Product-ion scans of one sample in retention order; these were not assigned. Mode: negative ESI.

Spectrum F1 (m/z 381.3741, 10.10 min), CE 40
52.0363:4%
57.0338:4%
79.0270:3%
96.9599:11%
174.9570:8%
176.9604:5%
190.9963:4%
215.1111:46%
267.2719:12%
300.9940:15%
313.2754:41%
335.3369:10%
340.9875:5%
381.3786:100%

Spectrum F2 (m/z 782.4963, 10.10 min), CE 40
78.9585:38%
147.0429:9%
152.9968:38%
189.2306:8%
255.2326:100%
281.2512:11%
300.9812:44%
714.5078:41%
725.4785:12%

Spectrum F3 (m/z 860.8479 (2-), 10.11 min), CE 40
119.4615:5%
143.6650:5%
152.9949:45%
210.2622:5%
214.9561:65%
222.9997:21%
241.0114:85%
242.0138:10%
259.0208:5%
279.2011:7%
279.2328:99%
280.2359:66%
281.2481:100%
282.2518:70%
300.9997:17%
315.0473:6%
317.4722:5%
418.2455:6%
694.6743:5%
710.7197:6%
1233.6855:5%
1430.3269:6%
1661.9407:6%

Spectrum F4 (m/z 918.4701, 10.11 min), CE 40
255.0377:23%
300.9763:100%
301.0175:48%
529.8739:27%
714.5168:48%

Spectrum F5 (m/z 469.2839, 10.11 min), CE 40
79.9568:4%
96.9590:35%
112.9844:15%
122.9759:4%
132.1205:2%
180.9739:4%
248.9634:6%
300.9952:7%
469.2843:100%

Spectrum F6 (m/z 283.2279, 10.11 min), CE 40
104.0745:4%
150.0424:4%
154.9564:4%
179.0118:5%
194.9889:5%
202.9940:5%
205.9546:4%
216.9914:7%
223.0026:6%
242.9899:5%
262.9964:7%
283.2321:100%

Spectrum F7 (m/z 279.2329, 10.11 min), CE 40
213.7523:5%
279.2329:100%

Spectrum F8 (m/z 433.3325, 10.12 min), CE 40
72.9088:3%
78.9580:17%
100.9876:3%
152.9947:32%
228.9651:4%
284.9763:5%
300.9747:14%
301.0167:7%
371.3357:8%
415.3221:29%
415.3802:4%
433.3314:100%

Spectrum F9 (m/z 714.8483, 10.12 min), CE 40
78.9579:29%
152.9950:35%
216.2151:12%
255.2332:100%

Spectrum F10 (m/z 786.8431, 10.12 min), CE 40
134.8981:14%
217.9303:100%
300.9830:31%
335.7853:13%
734.8749:16%

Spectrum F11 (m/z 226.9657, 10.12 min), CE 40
70.9981:5%
86.9932:5%
92.9951:5%
102.9886:11%
114.9878:19%
130.9827:79%
140.9957:5%
142.9930:11%
158.9778:100%
162.9992:6%
178.9944:9%
206.9897:8%
210.9750:5%
213.7665:45%

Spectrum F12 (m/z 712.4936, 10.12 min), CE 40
78.9579:77%
148.0558:13%
152.9952:75%
201.1984:13%
210.1536:11%
253.2170:98%
255.2337:20%
279.2332:100%
300.9584:14%
301.0012:78%
446.3219:13%
710.1655:26%
712.4977:80%

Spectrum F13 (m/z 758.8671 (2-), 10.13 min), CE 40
110.5195:14%
124.6701:14%
255.2323:17%
271.0420:14%
279.2340:26%
300.9748:100%
301.0169:30%
648.3833:16%
711.2080:43%
1397.6477:16%

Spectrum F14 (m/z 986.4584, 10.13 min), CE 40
111.0315:24%
159.0079:25%
300.9673:39%
301.0078:100%
301.8265:23%
549.2109:22%
710.6451:52%
714.5221:43%
876.2352:31%

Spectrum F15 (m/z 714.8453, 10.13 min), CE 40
78.9579:30%
152.9950:34%
255.2330:100%
300.9901:10%

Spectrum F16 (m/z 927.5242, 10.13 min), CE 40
122.1609:23%
159.1195:23%
190.1419:22%
300.9859:100%
301.0402:20%
368.7950:23%
893.1361:27%

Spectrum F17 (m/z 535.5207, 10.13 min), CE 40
53.9439:3%
200.8770:4%
213.7910:65%
254.2512:10%
262.9980:6%
268.2657:5%
297.2908:72%
300.9769:13%
330.9883:4%
398.9711:5%
521.5814:4%
535.5213:100%

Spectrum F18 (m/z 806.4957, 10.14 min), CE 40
70.0601:24%
96.0140:27%
116.0157:27%
279.2346:68%
300.9685:87%
301.0123:100%
312.0752:31%
316.2180:32%
321.2378:29%
710.7590:35%
710.8799:45%

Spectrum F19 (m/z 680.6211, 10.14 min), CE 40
65.9462:13%
79.0236:15%
300.9925:100%
337.3494:37%
383.3545:16%
680.6191:99%

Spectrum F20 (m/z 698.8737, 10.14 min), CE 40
78.9585:38%
105.9478:13%
152.9963:29%
222.1764:10%
282.2565:12%
300.9879:100%
683.2142:12%

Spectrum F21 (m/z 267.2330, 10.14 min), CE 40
75.0300:2%
98.9559:7%
116.9962:4%
130.9451:3%
178.9943:7%
199.0038:3%
206.9892:4%
216.9919:4%
226.9969:9%
247.0027:7%
267.2334:100%

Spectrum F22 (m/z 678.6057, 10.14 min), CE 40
62.4819:16%
93.6419:16%
169.2879:16%
221.6433:28%
221.6650:37%
232.4502:20%
286.6794:21%
300.9789:49%
678.6061:100%

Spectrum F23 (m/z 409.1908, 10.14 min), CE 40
54.0309:4%
69.0103:4%
78.9580:26%
110.0879:4%
118.9660:9%
152.9948:61%
160.9778:14%
281.0821:5%
290.0611:5%
300.9762:18%
301.0168:10%
341.3097:10%
361.1719:5%
381.1987:6%
409.1884:100%

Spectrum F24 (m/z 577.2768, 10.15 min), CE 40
74.0821:8%
78.9584:19%
146.9615:14%
152.9966:25%
174.9573:24%
213.9818:72%
214.0085:43%
281.2488:86%
297.2446:83%
300.9993:32%
304.9171:15%
347.3693:8%
474.6799:9%
509.2885:100%
521.6175:8%

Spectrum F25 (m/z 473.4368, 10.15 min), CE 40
83.0490:18%
125.0611:12%
159.0489:4%
300.9663:6%
301.0081:11%
357.3206:5%
429.3358:25%
473.4429:100%

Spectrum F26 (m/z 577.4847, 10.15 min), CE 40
78.9582:12%
146.9604:5%
152.9966:23%
174.9574:23%
175.0409:9%
281.2493:67%
297.2437:79%
300.9623:13%
301.0054:42%
304.9180:15%
352.0411:6%
456.1565:6%
509.2893:100%
577.4924:40%

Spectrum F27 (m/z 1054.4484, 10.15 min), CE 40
221.7429:49%
255.2368:71%
300.9711:99%
301.0110:100%
714.5235:83%
771.3973:61%

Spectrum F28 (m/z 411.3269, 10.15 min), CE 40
53.9334:2%
64.0938:2%
109.0657:4%
158.9643:2%
204.1350:2%
206.8987:4%
300.9619:5%
301.0038:16%
353.2904:6%
355.3061:8%
390.9886:3%
395.2961:17%
411.3266:100%

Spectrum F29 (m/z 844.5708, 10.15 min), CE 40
300.9998:100%
506.0464:18%
689.0289:18%
710.5659:23%

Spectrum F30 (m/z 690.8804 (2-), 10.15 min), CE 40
110.0109:9%
112.9837:15%
125.0955:21%
130.2424:10%
136.1814:11%
152.9948:30%
196.0233:11%
201.1127:13%
221.6441:13%
221.6644:22%
255.2328:100%
261.0839:10%
281.2487:25%
300.9812:34%
308.6109:11%
375.5246:11%
537.5810:10%
561.8372:11%

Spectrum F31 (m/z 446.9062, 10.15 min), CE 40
146.9604:45%
174.9555:100%
242.9435:47%
300.9879:10%
310.9366:8%

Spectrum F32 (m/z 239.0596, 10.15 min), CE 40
74.9895:6%
91.0209:7%
102.9557:55%
149.0104:4%
223.0280:100%

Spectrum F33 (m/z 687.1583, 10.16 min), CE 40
59.0132:48%
71.0127:38%
112.9855:37%
119.0348:30%
279.2359:55%
280.2391:33%
300.9663:43%
301.0079:100%
347.2243:26%
362.1615:28%

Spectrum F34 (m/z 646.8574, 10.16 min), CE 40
294.1811:13%
295.2245:11%
300.9612:20%
301.0029:100%
368.2624:12%
497.9897:13%

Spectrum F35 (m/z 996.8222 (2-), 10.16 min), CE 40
197.6151:29%
221.1161:36%
300.9682:68%
301.0088:100%
469.7453:36%
681.5334:26%
1153.7480:29%
1620.5795:30%
1981.5261:30%

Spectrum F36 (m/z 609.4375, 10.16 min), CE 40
178.2211:35%
265.3302:29%
301.0004:100%
339.9428:32%
356.0900:30%
375.3243:31%
435.9391:34%
499.7748:33%

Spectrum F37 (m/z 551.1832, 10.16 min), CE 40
66.9420:6%
79.0437:8%
112.9846:94%
180.9744:17%
213.9156:100%
213.9421:24%
255.2364:16%
279.2326:45%
300.9994:30%
347.2208:73%
415.2115:10%
483.2807:13%

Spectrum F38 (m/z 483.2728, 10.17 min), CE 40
78.9584:12%
106.8755:5%
112.9847:53%
152.9946:28%
155.1724:5%
180.9746:10%
213.8254:8%
213.8503:86%
227.0338:5%
255.2330:100%
279.2332:53%
301.0052:17%
343.7972:5%
347.2211:64%
394.0261:6%
483.2724:78%

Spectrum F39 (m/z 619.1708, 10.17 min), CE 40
112.9856:37%
215.1275:100%
215.1541:78%
284.1877:17%
300.9727:32%
301.0121:32%
573.3677:16%

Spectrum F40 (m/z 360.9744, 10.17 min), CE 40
89.0232:92%
91.0679:6%
96.9596:8%
112.9854:19%
157.0110:100%
159.0329:9%
249.9531:7%
293.1830:20%
300.9669:14%
301.0092:29%

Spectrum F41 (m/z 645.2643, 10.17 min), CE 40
79.8703:42%
152.9966:43%
281.2530:71%
300.9524:43%
300.9666:74%
301.0131:100%
307.2669:51%
488.8453:49%
509.2949:73%
556.3862:53%

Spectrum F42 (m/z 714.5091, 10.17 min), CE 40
78.9578:36%
152.9950:36%
255.2331:100%
301.0044:6%
458.2704:5%
714.5092:60%

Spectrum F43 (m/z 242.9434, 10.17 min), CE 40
118.9651:15%
146.9603:75%
174.9554:100%

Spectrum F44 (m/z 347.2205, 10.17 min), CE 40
279.2005:4%
279.2329:100%
347.2204:57%

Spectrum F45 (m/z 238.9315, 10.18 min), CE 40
74.9896:6%
91.0209:7%
102.9557:56%
112.9856:4%
213.9157:16%
223.0282:100%

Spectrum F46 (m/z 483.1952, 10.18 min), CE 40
63.9834:7%
78.0487:6%
78.9584:13%
105.9631:8%
112.9847:47%
130.9669:7%
152.9969:24%
255.2332:100%
279.2322:48%
300.9872:43%
347.2202:64%
415.2158:9%

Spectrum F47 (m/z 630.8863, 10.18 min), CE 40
56.1170:11%
62.5277:32%
68.3187:12%
73.0079:11%
137.2936:13%
139.6631:12%
194.2506:13%
261.4101:12%
300.9846:100%

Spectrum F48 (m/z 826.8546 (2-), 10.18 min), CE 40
214.6367:19%
277.2173:5%
279.2332:100%
281.2494:9%
301.0021:5%
766.5402:92%

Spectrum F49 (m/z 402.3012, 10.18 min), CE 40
52.0575:4%
61.9877:9%
78.9587:5%
111.9703:5%
129.9763:13%
147.0461:19%
164.0712:41%
213.1620:5%
254.2502:6%
300.9904:23%
402.3017:100%

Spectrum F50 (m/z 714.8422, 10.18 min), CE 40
78.9578:32%
152.9948:35%
255.2327:100%

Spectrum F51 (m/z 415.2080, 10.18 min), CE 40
54.0825:7%
91.0964:8%
112.9861:35%
204.1826:9%
215.0231:92%
279.2329:100%
300.9994:30%
310.0603:10%
347.2202:68%
358.8568:11%
369.2850:16%

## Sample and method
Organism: Triticum aestivum
Acquired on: Thermo Q Exactive HF-X Orbitrap
Study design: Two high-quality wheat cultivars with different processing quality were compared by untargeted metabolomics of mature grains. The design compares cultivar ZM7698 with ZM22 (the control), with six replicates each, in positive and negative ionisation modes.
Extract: 80% methanol
Strain: Zhengmai 7698
Method: negative polarity, C18
Material: grain
Sample: sample source: wheat grains
Title: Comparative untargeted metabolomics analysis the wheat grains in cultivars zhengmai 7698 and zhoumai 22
